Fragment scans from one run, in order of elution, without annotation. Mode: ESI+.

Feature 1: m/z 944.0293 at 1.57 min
223.076 [842]
229.102 [784]
419.466 [999]
580.742 [881]
638.742 [803]
696.206 [725]
718.680 [862]
810.080 [685]
829.000 [685]
853.700 [705]
940.993 [901]

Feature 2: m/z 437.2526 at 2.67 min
105.067 [856]
117.091 [910]
150.025 [678]
167.038 [660]
188.915 [660]
194.995 [643]
216.875 [999]
239.092 [785]
261.131 [678]
283.129 [714]
290.093 [821]
301.172 [767]
357.798 [714]
359.154 [838]
360.974 [643]
362.227 [625]
370.941 [714]
378.929 [625]
385.807 [964]
413.208 [856]
418.891 [749]
435.292 [696]

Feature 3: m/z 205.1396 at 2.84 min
72.999 [69]
97.059 [51]
98.982 [71]
125.067 [46]
130.050 [77]
134.984 [47]
160.995 [57]
162.070 [82]
162.971 [57]
163.917 [57]
167.043 [81]
176.050 [60]
178.120 [999]
179.122 [175]
180.983 [56]
183.031 [47]
186.962 [67]
187.051 [47]
192.966 [51]
194.109 [64]
196.127 [42]
199.014 [48]

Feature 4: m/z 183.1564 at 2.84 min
97.965 [60]
105.044 [56]
105.068 [45]
106.027 [43]
114.093 [50]
123.028 [60]
123.046 [62]
125.065 [51]
126.895 [46]
137.057 [69]
137.092 [55]
139.050 [83]
141.959 [128]
143.032 [57]
145.115 [97]
156.099 [66]
156.138 [999]
157.140 [138]
160.899 [56]
162.968 [50]
165.089 [50]
170.074 [51]
181.122 [51]

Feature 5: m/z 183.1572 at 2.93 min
141.957 [40]
156.138 [999]
157.141 [110]

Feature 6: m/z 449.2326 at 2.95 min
109.063 [93]
125.107 [82]
147.107 [102]
153.112 [106]
158.091 [98]
177.052 [86]
194.095 [93]
195.101 [82]
213.025 [91]
221.055 [107]
226.072 [87]
230.088 [84]
237.798 [84]
249.074 [84]
250.030 [116]
261.114 [80]
263.005 [91]
267.116 [87]
267.147 [91]
278.120 [82]
287.121 [106]
302.163 [86]
306.057 [84]
346.089 [89]
363.928 [84]
365.152 [96]
375.230 [84]
380.200 [96]
404.157 [111]
423.910 [89]
429.254 [107]
431.219 [104]
433.163 [96]
447.192 [247]
447.198 [129]
447.291 [999]

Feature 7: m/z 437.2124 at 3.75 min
44.962 [729]
118.040 [851]
119.093 [608]
120.090 [540]
128.065 [581]
137.062 [621]
147.999 [810]
155.110 [567]
160.927 [540]
175.156 [702]
180.934 [661]
194.106 [756]
220.080 [540]
223.091 [621]
237.963 [540]
239.181 [743]
240.040 [567]
245.033 [621]
273.220 [526]
276.162 [540]
288.173 [553]
290.159 [635]
303.127 [864]
304.360 [526]
307.147 [621]
310.126 [918]
310.165 [635]
333.212 [716]
348.178 [837]
349.163 [553]
368.052 [540]
375.230 [540]
379.109 [743]
428.796 [608]
435.096 [581]
435.232 [999]

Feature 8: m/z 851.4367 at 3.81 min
131.085 [47]
171.116 [47]
175.080 [48]
209.019 [46]
209.120 [44]
226.953 [54]
230.124 [49]
239.095 [67]
258.996 [46]
259.092 [51]
269.157 [52]
301.174 [51]
303.119 [142]
343.126 [63]
347.115 [48]
410.267 [49]
424.456 [48]
430.030 [47]
435.868 [47]
437.070 [61]
437.192 [999]
438.195 [213]
439.196 [94]
440.200 [57]
455.182 [46]
459.233 [51]
484.836 [44]
501.176 [46]
521.075 [52]
566.276 [51]
671.959 [62]
725.856 [49]
752.906 [58]
843.269 [54]
847.533 [48]

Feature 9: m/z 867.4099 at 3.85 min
170.102 [60]
203.060 [61]
225.089 [78]
233.116 [100]
302.167 [57]
334.081 [60]
376.121 [69]
397.243 [57]
405.248 [64]
413.288 [52]
423.165 [73]
429.234 [61]
435.187 [64]
437.192 [260]
449.248 [58]
453.167 [999]
454.168 [124]
455.162 [48]
456.181 [61]
471.023 [72]
517.800 [66]
631.258 [54]
638.670 [64]
675.146 [64]
717.388 [55]
720.942 [69]
757.741 [64]
787.350 [60]
807.742 [58]

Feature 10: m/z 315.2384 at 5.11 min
98.955 [585]
107.083 [585]
119.052 [500]
137.062 [557]
139.111 [871]
144.088 [571]
145.060 [600]
170.949 [871]
180.034 [728]
216.930 [742]
217.199 [571]
232.922 [528]
243.171 [671]
254.964 [614]
255.937 [543]
273.922 [557]
313.208 [999]

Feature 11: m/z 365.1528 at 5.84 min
147.118 [242]
169.060 [195]
185.123 [203]
201.079 [160]
208.144 [160]
209.102 [195]
213.037 [164]
219.095 [151]
226.948 [320]
243.100 [164]
249.102 [199]
263.037 [160]
278.917 [225]
281.919 [164]
287.106 [156]
297.184 [173]
300.194 [182]
306.286 [190]
306.948 [229]
320.223 [151]
321.017 [151]
321.238 [229]
346.240 [195]
363.156 [242]
363.249 [999]
363.650 [212]

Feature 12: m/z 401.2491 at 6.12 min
115.053 [654]
121.064 [818]
139.075 [727]
139.117 [672]
151.079 [781]
177.086 [854]
194.941 [672]
223.152 [745]
247.014 [836]
266.917 [654]
273.114 [745]
275.132 [836]
281.251 [800]
283.259 [727]
295.194 [727]
301.149 [781]
301.177 [999]
307.167 [781]
335.121 [672]
337.255 [745]
344.010 [672]

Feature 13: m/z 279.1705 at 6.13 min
137.073 [98]
146.029 [85]
149.023 [999]
150.028 [121]
151.028 [66]
151.166 [50]
168.798 [62]
180.952 [66]
205.075 [60]
213.007 [66]
223.091 [59]
233.036 [67]
235.217 [102]
277.138 [71]
277.203 [69]

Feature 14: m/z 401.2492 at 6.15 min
227.150 [999]
234.125 [864]
235.140 [864]
283.260 [461]
303.856 [903]
313.076 [846]
325.231 [673]
330.923 [711]
335.129 [864]
336.036 [864]
338.181 [769]
348.413 [826]
357.178 [711]
370.100 [846]
381.142 [711]
384.245 [673]
385.228 [769]
398.242 [999]
399.225 [769]
399.266 [864]
399.280 [615]

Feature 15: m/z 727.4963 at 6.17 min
158.963 [749]
215.142 [680]
227.204 [527]
228.036 [999]
232.967 [694]
252.892 [527]
291.203 [555]
307.185 [569]
327.237 [611]
349.115 [541]
365.192 [611]
384.108 [500]
388.862 [569]
389.042 [694]
417.220 [555]
430.903 [486]
447.073 [652]
448.787 [611]
454.984 [527]
508.839 [555]
538.922 [555]
621.299 [486]
625.747 [555]
643.363 [500]
661.372 [513]
667.820 [597]
723.510 [430]
725.456 [569]

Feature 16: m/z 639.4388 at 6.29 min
157.099 [896]
285.223 [689]
288.922 [637]
357.144 [896]
363.176 [672]
368.123 [913]
372.177 [827]
392.910 [637]
434.392 [706]
434.849 [672]
440.119 [672]
526.008 [603]
545.060 [999]
551.159 [706]
601.791 [706]
604.063 [672]
630.055 [603]
636.454 [982]
637.420 [740]

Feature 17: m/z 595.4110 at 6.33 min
133.980 [558]
142.059 [584]
157.084 [584]
179.110 [610]
183.095 [506]
197.052 [506]
215.109 [688]
219.135 [467]
226.946 [493]
243.117 [480]
248.935 [532]
252.964 [454]
271.150 [506]
283.890 [545]
285.240 [454]
287.969 [571]
300.207 [454]
315.181 [506]
317.208 [999]
330.926 [623]
331.172 [480]
333.941 [467]
358.914 [480]
373.914 [610]
406.240 [493]
469.242 [467]
495.841 [558]
506.305 [610]
507.273 [493]
509.305 [493]
513.279 [791]
539.406 [519]
544.280 [493]
566.841 [571]
570.110 [545]
575.417 [545]

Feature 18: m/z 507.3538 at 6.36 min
127.168 [824]
128.956 [594]
195.079 [567]
210.112 [567]
246.102 [999]
259.062 [486]
265.148 [797]
295.221 [500]
308.127 [743]
309.044 [486]
333.062 [513]
380.085 [540]
381.198 [621]
421.223 [770]
433.083 [486]
437.247 [918]
464.512 [513]
467.782 [553]
481.819 [607]

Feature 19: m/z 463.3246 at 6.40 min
156.071 [847]
170.098 [592]
172.979 [592]
173.078 [779]
183.014 [999]
220.103 [677]
224.112 [745]
239.087 [627]
247.950 [627]
307.125 [880]
327.930 [897]
337.273 [779]
338.177 [914]
339.173 [592]
377.195 [948]
391.203 [592]
400.771 [931]
458.165 [711]
459.174 [643]
461.211 [762]

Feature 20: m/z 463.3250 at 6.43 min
111.044 [480]
112.048 [509]
129.055 [519]
132.989 [441]
136.989 [470]
145.025 [421]
177.112 [999]
186.084 [460]
217.110 [372]
254.079 [509]
256.957 [460]
326.905 [362]
337.160 [382]
377.192 [813]
393.825 [480]
397.245 [451]
415.153 [392]
461.117 [500]

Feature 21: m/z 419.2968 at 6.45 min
62.984 [486]
142.059 [567]
142.950 [594]
145.059 [567]
155.069 [743]
165.003 [837]
167.060 [567]
219.098 [553]
226.961 [770]
247.126 [567]
275.119 [621]
276.131 [702]
281.117 [513]
291.119 [715]
292.120 [486]
301.141 [567]
318.142 [661]
333.167 [689]
339.198 [715]
345.191 [513]
349.181 [513]
349.851 [486]
354.201 [513]
362.796 [540]
401.221 [540]
417.148 [999]

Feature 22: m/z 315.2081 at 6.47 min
136.977 [371]
169.054 [447]
189.086 [399]
195.007 [285]
214.922 [438]
221.922 [447]
257.118 [390]
273.166 [409]
286.909 [438]
292.222 [371]
295.214 [352]
313.156 [381]
313.182 [409]
313.209 [999]

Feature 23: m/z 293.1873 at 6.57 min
140.104 [250]
141.112 [221]
142.122 [418]
149.023 [341]
149.043 [207]
150.822 [207]
158.118 [178]
160.131 [999]
161.140 [168]
181.049 [452]
182.038 [211]
183.065 [207]
185.908 [264]
195.101 [259]
226.277 [178]
232.040 [240]
232.929 [168]
233.115 [168]
273.215 [211]
274.208 [197]
291.151 [221]
291.192 [159]

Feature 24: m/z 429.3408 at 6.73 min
141.131 [707]
152.946 [707]
156.984 [830]
177.120 [783]
177.162 [691]
198.922 [661]
217.086 [768]
283.018 [553]
284.910 [691]
285.179 [691]
292.021 [860]
293.936 [538]
302.171 [676]
302.206 [707]
311.236 [984]
363.888 [553]
398.244 [599]
427.225 [999]
427.287 [645]

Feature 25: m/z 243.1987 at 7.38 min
134.062 [190]
162.976 [162]
170.083 [213]
171.093 [208]
183.094 [194]
185.105 [476]
186.115 [999]
187.119 [208]
198.117 [388]
200.128 [166]
206.967 [162]
211.027 [185]
213.138 [388]
214.149 [171]
228.164 [578]
229.163 [314]
241.180 [236]

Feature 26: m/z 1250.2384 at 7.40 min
158.967 [59]
217.059 [82]
219.058 [87]
226.954 [71]
300.988 [60]
327.220 [82]
329.171 [999]
330.174 [222]
331.178 [139]
337.012 [77]
362.923 [59]
545.178 [59]
551.058 [76]
579.205 [72]
586.787 [59]
628.200 [128]
812.296 [84]
827.259 [76]
844.780 [72]
875.103 [86]
943.990 [50]
946.427 [62]
973.731 [67]
1001.688 [69]
1017.185 [60]
1032.270 [86]
1200.128 [59]

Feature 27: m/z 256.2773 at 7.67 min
119.084 [655]
126.097 [754]
139.110 [606]
165.898 [720]
187.153 [671]
193.196 [999]
195.908 [819]
220.947 [606]
233.224 [770]
238.134 [622]

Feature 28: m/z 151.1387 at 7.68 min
49.905 [113]
108.063 [157]
109.098 [124]
120.077 [148]
121.085 [115]
134.098 [458]
135.103 [999]
136.106 [135]
149.021 [132]
149.118 [124]

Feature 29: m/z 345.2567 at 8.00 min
113.108 [500]
117.028 [345]
148.112 [418]
202.144 [463]
261.128 [354]
327.207 [400]
341.177 [463]
343.191 [999]
343.232 [818]

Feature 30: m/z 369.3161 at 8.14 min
133.088 [876]
163.028 [999]
164.000 [912]
212.003 [947]
229.218 [981]
231.050 [789]
250.961 [789]
281.892 [771]
311.201 [701]
329.183 [824]
366.413 [771]
367.148 [684]
367.267 [754]

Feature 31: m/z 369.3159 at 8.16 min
184.846 [636]
204.972 [590]
231.111 [696]
235.173 [999]
245.069 [696]
245.817 [696]
257.140 [696]
266.254 [727]
297.869 [530]
305.163 [545]
307.149 [681]
307.910 [666]
324.319 [666]
345.199 [621]
346.161 [575]
367.244 [605]

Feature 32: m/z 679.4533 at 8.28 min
158.967 [404]
173.080 [428]
226.945 [999]
263.155 [464]
270.975 [392]
294.926 [475]
300.892 [535]
305.164 [535]
311.071 [416]
320.866 [487]
350.234 [428]
354.920 [487]
380.251 [464]
417.962 [749]
425.133 [428]
458.981 [464]
473.839 [642]
482.943 [702]
546.318 [571]
581.771 [856]
584.775 [511]
613.353 [487]
620.300 [428]
635.319 [440]
635.369 [500]
638.071 [464]
674.846 [416]
676.905 [475]
677.449 [523]

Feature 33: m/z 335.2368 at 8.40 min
149.022 [151]
166.941 [200]
171.070 [209]
177.070 [175]
196.095 [224]
200.111 [278]
223.096 [999]
243.020 [214]
256.046 [263]
264.975 [170]
319.876 [175]
329.876 [244]
333.104 [170]
333.148 [205]
333.215 [166]

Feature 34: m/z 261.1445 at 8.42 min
131.949 [764]
145.097 [720]
149.096 [573]
163.028 [779]
217.087 [676]
259.084 [999]
259.286 [573]

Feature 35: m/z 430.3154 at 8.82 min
158.963 [809]
218.046 [360]
226.953 [999]
228.098 [360]
229.079 [390]
261.179 [450]
274.101 [519]
310.278 [470]
310.920 [519]
318.162 [479]
364.860 [360]
397.256 [589]
397.732 [390]
399.218 [410]
415.248 [470]
419.298 [410]
427.336 [390]
428.339 [370]

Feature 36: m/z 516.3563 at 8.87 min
44.952 [609]
123.091 [624]
128.953 [656]
145.099 [827]
148.109 [546]
151.037 [780]
163.132 [734]
175.110 [687]
193.124 [687]
202.124 [687]
212.104 [702]
220.137 [999]
226.957 [640]
248.130 [749]
264.930 [562]
266.140 [609]
308.210 [578]
329.110 [578]
333.108 [968]
344.138 [671]
344.181 [671]
354.946 [593]
379.921 [812]
381.288 [687]
403.328 [624]
404.200 [640]
449.793 [578]
450.312 [656]
452.879 [640]
457.329 [593]
460.283 [671]
485.279 [780]
501.350 [999]
514.341 [578]

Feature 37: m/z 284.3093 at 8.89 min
142.085 [932]
176.012 [844]
231.770 [999]
241.242 [777]
282.249 [866]

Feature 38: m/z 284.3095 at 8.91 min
135.113 [603]
163.150 [698]
174.902 [682]
191.075 [999]
214.963 [603]
234.210 [571]

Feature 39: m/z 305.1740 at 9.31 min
149.022 [500]
237.204 [749]
267.850 [617]
303.100 [573]
303.141 [999]

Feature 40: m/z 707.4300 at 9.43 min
129.987 [672]
132.987 [622]
145.959 [639]
158.967 [655]
159.973 [721]
189.162 [704]
201.076 [655]
226.962 [999]
233.182 [999]
262.910 [754]
270.970 [573]
278.145 [639]
300.896 [754]
306.264 [672]
313.311 [704]
320.902 [590]
325.148 [835]
344.231 [590]
361.145 [672]
362.927 [704]
387.120 [573]
416.947 [655]
431.915 [590]
437.146 [655]
496.377 [590]
500.157 [639]
506.851 [786]
567.333 [754]
571.926 [655]
573.860 [917]
638.811 [655]
640.395 [655]
641.374 [835]
673.039 [819]
705.292 [688]

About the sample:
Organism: Cyanobacteria
MS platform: maXis
Preparation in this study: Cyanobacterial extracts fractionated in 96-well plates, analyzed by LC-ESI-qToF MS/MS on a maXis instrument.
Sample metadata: method: LC-ESI-qToF MS/MS, maXis
Data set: Cyanobacteria
Accession: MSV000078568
